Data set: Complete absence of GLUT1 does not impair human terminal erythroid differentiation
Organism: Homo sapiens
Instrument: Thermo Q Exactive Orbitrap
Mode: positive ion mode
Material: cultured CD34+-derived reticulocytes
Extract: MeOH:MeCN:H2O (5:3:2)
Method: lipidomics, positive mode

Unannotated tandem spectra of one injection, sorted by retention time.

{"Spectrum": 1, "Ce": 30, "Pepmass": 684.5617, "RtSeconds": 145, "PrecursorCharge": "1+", "data": [[59.0612,999],[83.1082,741],[85.0471,611],[138.9542,741],[195.8503,750],[195.8762,806],[389.7719,739],[400.8943,728],[409.1636,887],[429.7849,990],[451.0452,825],[660.7738,815]]}

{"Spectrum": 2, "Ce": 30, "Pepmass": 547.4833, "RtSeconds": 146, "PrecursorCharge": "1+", "data": [[57.0707,611],[57.9460,413],[59.0613,876],[127.1311,451],[137.0606,502],[199.0858,473],[282.2791,999],[299.3043,608],[327.4022,492],[410.1635,504],[438.9678,522]]}

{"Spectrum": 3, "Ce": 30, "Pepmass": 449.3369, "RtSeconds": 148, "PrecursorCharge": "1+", "data": [[59.0612,999]]}

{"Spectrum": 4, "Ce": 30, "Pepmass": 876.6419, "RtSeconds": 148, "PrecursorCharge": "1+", "data": [[92.1052,94],[184.0731,999],[816.1548,42]]}

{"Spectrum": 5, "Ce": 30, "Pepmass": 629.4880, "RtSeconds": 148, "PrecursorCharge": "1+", "data": [[59.0612,999],[92.1048,91],[150.9885,67],[369.9037,70]]}

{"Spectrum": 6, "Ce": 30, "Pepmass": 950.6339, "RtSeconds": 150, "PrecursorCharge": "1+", "data": [[92.1054,197],[139.1550,49],[143.0977,51],[175.1129,58],[203.1054,117],[221.1178,115],[233.8389,61],[255.8776,50],[259.1690,999],[289.9905,59],[415.1760,61],[691.3478,67]]}

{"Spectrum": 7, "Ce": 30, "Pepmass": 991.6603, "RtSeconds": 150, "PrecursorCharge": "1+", "data": [[92.1009,999],[254.2905,329],[728.7352,372],[926.8723,357]]}

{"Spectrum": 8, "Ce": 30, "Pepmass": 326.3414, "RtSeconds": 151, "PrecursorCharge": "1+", "data": [[74.0611,31],[92.1037,98],[99.1346,25],[136.9934,25],[249.8751,25],[281.7742,27],[285.2980,30],[326.3414,999]]}

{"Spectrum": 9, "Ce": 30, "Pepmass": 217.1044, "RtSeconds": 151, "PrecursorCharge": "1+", "data": [[60.9334,48],[77.8947,48],[114.0921,71],[141.0849,61],[217.1044,999]]}

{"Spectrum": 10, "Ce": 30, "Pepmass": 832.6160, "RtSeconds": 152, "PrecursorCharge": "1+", "data": [[84.9782,44],[184.0733,999],[265.9648,44]]}

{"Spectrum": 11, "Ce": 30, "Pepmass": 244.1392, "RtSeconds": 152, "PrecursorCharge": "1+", "data": [[92.0998,117],[92.1056,162],[101.0088,298],[119.0192,999],[124.0247,134],[137.0295,333],[142.0350,691],[160.0452,156],[161.0658,745],[177.8626,61],[179.0770,419],[230.2285,54]]}

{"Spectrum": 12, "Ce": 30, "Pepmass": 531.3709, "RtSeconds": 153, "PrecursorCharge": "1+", "data": [[59.0612,999]]}

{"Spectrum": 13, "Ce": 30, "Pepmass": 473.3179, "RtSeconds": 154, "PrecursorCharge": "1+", "data": [[59.0612,503],[64.0935,66],[126.9919,66],[240.2050,62],[242.0520,63],[249.1451,73],[305.1302,408],[361.1926,999],[413.2660,86],[417.2541,214]]}

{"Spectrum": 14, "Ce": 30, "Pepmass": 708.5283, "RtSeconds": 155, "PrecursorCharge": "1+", "data": [[66.0584,105],[82.9052,109],[184.0734,999],[217.9506,130],[295.3048,120],[452.8556,130],[630.9306,123],[702.0295,123]]}

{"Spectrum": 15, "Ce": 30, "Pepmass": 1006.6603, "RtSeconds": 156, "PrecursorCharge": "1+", "data": [[92.1022,999],[219.1747,632],[321.1332,858],[415.1730,488],[487.1938,575],[635.2450,486],[653.2585,363]]}

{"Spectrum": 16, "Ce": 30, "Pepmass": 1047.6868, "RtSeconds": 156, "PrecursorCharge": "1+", "data": [[92.0992,623],[92.1055,999],[107.9953,367],[347.2659,419],[497.3717,364],[573.8038,371],[772.7454,365],[920.1024,493]]}

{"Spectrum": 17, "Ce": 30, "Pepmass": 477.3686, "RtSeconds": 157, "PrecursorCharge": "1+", "data": [[59.0612,999],[92.1022,101]]}

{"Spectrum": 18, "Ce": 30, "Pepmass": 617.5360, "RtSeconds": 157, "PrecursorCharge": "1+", "data": [[59.0612,999],[92.1015,85]]}

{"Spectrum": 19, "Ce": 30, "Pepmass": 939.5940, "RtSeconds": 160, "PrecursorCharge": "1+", "data": [[92.1016,127],[219.1744,81],[228.1938,61],[251.9454,62],[709.3655,76],[744.1230,65],[939.5921,999]]}

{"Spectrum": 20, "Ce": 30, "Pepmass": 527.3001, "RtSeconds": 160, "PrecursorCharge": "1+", "data": [[59.0612,278],[83.0498,291],[163.1114,999],[527.2982,387]]}

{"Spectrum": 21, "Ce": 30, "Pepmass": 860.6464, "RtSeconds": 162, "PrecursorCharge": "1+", "data": [[92.1005,112],[92.1055,139],[177.8922,109],[184.0733,999]]}

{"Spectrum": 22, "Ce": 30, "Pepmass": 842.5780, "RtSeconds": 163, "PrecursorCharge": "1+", "data": [[59.0612,999],[92.0997,82],[92.1048,222],[179.0944,77],[184.0729,224],[236.0357,66],[390.7586,61],[456.2324,66],[461.8175,64],[517.2514,74],[835.9034,75]]}

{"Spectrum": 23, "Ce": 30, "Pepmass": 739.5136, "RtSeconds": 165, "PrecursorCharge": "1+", "data": [[54.9233,459],[59.0612,924],[92.1001,915],[92.1060,995],[105.9253,444],[159.9207,503],[162.9551,999],[422.0608,500]]}

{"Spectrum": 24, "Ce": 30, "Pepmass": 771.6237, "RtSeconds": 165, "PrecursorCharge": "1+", "data": [[59.0613,999],[80.0244,191],[160.1670,202],[353.1607,221],[697.4022,251]]}

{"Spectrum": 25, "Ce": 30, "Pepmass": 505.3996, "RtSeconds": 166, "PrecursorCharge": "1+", "data": [[59.0612,999],[65.9893,42],[92.1051,62],[105.0385,41],[140.1769,41],[285.1908,49],[313.9368,45]]}

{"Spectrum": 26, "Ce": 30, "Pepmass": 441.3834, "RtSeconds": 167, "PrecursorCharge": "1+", "data": [[59.0612,999],[92.1017,245],[92.1068,72],[115.9055,68],[118.9684,71],[206.9189,80],[258.2739,87]]}

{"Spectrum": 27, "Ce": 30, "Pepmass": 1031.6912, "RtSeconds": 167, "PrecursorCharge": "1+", "data": [[92.1046,999],[307.1752,320],[418.9349,432],[623.2415,364]]}

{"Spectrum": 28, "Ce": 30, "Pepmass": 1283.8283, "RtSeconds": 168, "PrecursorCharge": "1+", "data": [[92.1006,952],[92.1061,999],[133.8374,559],[190.0943,589],[283.8676,578],[919.5245,611]]}

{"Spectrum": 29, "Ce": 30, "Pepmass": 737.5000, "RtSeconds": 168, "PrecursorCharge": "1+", "data": [[59.0613,999],[116.1193,80],[328.9838,80],[381.4062,73],[469.5395,76],[514.3060,73],[535.5641,81]]}

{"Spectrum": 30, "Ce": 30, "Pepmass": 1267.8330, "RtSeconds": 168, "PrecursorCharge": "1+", "data": [[92.1018,999],[180.1150,872],[410.2098,783],[448.0541,887],[1137.9355,801],[1197.7817,857]]}

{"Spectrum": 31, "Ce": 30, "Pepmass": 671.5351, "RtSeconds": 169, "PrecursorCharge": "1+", "data": [[52.9911,113],[54.0369,96],[59.0613,999],[62.9286,103],[92.1048,217],[104.1317,117],[419.9144,170]]}

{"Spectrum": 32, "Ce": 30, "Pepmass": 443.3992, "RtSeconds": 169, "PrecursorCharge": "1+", "data": [[59.0612,999],[87.0254,53],[87.9366,56],[92.1048,230]]}

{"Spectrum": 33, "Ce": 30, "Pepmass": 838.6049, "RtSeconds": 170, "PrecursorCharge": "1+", "data": [[86.0968,56],[184.0732,999]]}

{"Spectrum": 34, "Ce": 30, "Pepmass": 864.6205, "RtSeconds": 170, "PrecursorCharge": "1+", "data": [[86.0970,63],[184.0732,999]]}

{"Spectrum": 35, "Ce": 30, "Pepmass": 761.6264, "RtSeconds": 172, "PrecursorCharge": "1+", "data": [[92.1001,90],[92.1064,159],[184.0732,999],[283.1340,46],[422.7128,46],[535.9025,44]]}

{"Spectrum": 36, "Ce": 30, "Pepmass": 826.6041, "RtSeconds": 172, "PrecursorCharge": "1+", "data": [[92.1037,476],[184.0733,999],[228.7682,92],[238.9249,90],[378.0661,96],[535.2823,105],[572.0892,87],[612.2366,111]]}

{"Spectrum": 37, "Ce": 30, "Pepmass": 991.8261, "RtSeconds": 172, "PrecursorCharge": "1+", "data": [[92.1039,999],[140.0441,212],[160.9996,219],[217.7915,222],[276.1454,203],[628.1989,267],[774.8928,252]]}

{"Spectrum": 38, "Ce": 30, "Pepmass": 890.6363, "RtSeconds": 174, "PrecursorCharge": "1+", "data": [[86.0970,56],[92.1008,61],[184.0732,999]]}

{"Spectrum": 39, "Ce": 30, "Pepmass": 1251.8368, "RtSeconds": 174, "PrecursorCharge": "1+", "data": [[92.1039,999],[124.0614,287],[271.2402,298],[492.9814,300],[659.1273,349],[740.8877,312],[753.4850,369],[906.8607,324]]}

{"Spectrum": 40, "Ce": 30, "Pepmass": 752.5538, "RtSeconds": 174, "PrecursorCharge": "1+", "data": [[86.0971,117],[92.1038,223],[184.0732,999],[325.2747,55],[624.8333,50],[693.4996,43]]}

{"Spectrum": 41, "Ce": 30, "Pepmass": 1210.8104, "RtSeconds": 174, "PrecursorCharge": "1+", "data": [[203.1058,126],[219.1739,61],[259.1691,999]]}

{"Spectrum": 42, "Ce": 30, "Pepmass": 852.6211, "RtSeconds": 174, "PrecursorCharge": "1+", "data": [[70.0935,120],[92.0995,273],[92.1055,519],[184.0730,999],[338.9870,163],[356.0063,180],[651.1390,170]]}

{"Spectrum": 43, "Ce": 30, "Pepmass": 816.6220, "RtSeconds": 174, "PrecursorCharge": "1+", "data": [[86.0970,54],[184.0732,999]]}

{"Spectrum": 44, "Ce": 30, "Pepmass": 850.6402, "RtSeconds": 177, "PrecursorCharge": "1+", "data": [[59.0818,60],[124.9993,62],[184.0732,999],[236.9361,73],[314.3751,87],[481.0937,81],[795.2859,104]]}

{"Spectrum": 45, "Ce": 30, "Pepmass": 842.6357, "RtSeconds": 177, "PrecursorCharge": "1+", "data": [[86.0970,52],[184.0732,999]]}

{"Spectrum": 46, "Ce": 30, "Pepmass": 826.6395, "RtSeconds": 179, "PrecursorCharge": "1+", "data": [[86.0971,53],[184.0732,999]]}

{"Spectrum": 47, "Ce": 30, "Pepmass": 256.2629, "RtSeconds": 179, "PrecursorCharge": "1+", "data": [[84.9210,56],[88.0760,70],[91.8969,51],[92.1027,189],[113.1432,67],[145.8199,61],[145.8315,60],[256.2627,999]]}

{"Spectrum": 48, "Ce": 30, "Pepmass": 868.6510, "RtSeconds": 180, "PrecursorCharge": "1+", "data": [[184.0732,999]]}

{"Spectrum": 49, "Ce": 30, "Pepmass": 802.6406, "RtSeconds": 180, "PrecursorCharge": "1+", "data": [[86.0968,67],[92.1046,58],[184.0732,999]]}

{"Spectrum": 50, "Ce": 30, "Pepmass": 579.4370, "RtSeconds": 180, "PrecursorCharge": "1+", "data": [[59.0613,733],[92.1022,917],[142.8633,519],[211.0938,999],[508.1898,534],[575.2894,660],[579.4333,607]]}

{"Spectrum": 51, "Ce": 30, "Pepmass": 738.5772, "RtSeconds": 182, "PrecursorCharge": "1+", "data": [[81.0708,98],[92.1003,284],[92.1066,219],[124.0778,76],[184.0731,999]]}

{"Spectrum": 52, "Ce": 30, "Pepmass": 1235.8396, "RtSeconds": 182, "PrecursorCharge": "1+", "data": [[141.1659,861],[325.1098,912],[571.3094,853],[911.1509,967],[923.8226,999],[996.3295,953],[1113.1088,980]]}

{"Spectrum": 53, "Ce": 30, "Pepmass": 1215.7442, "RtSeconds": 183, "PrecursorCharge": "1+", "data": [[92.1054,376],[433.9140,128],[468.2151,135],[775.3970,128],[1004.3683,133],[1215.7500,999]]}

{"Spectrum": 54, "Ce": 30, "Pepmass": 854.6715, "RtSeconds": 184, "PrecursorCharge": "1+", "data": [[86.0972,66],[184.0733,999],[581.6675,44]]}

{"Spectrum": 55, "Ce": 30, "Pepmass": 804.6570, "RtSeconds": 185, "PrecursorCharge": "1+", "data": [[86.0970,56],[92.1002,57],[92.1061,57],[184.0732,999]]}

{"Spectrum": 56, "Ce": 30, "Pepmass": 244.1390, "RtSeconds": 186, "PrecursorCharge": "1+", "data": [[101.0086,292],[101.9503,122],[119.0192,999],[119.9607,63],[124.0247,72],[137.0292,242],[142.0348,576],[143.0556,62],[160.0454,138],[161.0658,791],[179.0762,367]]}

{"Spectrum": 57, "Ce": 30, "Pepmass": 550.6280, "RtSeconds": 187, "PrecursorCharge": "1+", "data": [[54.3216,35],[58.3876,32],[61.1809,46],[109.9510,37],[171.3547,39],[194.3173,33],[256.3136,36],[433.6426,39],[550.6284,999]]}

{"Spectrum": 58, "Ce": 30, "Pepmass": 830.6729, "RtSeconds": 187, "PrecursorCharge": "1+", "data": [[92.1025,322],[158.2016,85],[184.0732,999],[269.2234,89],[293.7736,97],[305.1882,96],[307.3539,100],[567.6639,97],[666.3353,98]]}

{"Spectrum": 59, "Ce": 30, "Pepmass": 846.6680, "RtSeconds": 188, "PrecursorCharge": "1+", "data": [[86.0970,67],[92.1046,63],[141.8999,50],[184.0732,999],[275.9764,48],[382.6903,53],[552.3797,47]]}

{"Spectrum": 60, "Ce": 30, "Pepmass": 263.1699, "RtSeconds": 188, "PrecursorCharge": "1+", "data": [[92.1016,79],[100.0636,44],[101.0089,237],[101.9501,221],[119.0191,836],[132.1382,411],[137.0294,267],[137.9714,55],[160.9876,50],[161.0410,65],[161.0656,999],[179.0761,555],[180.0171,53],[203.1133,56],[221.1212,47]]}
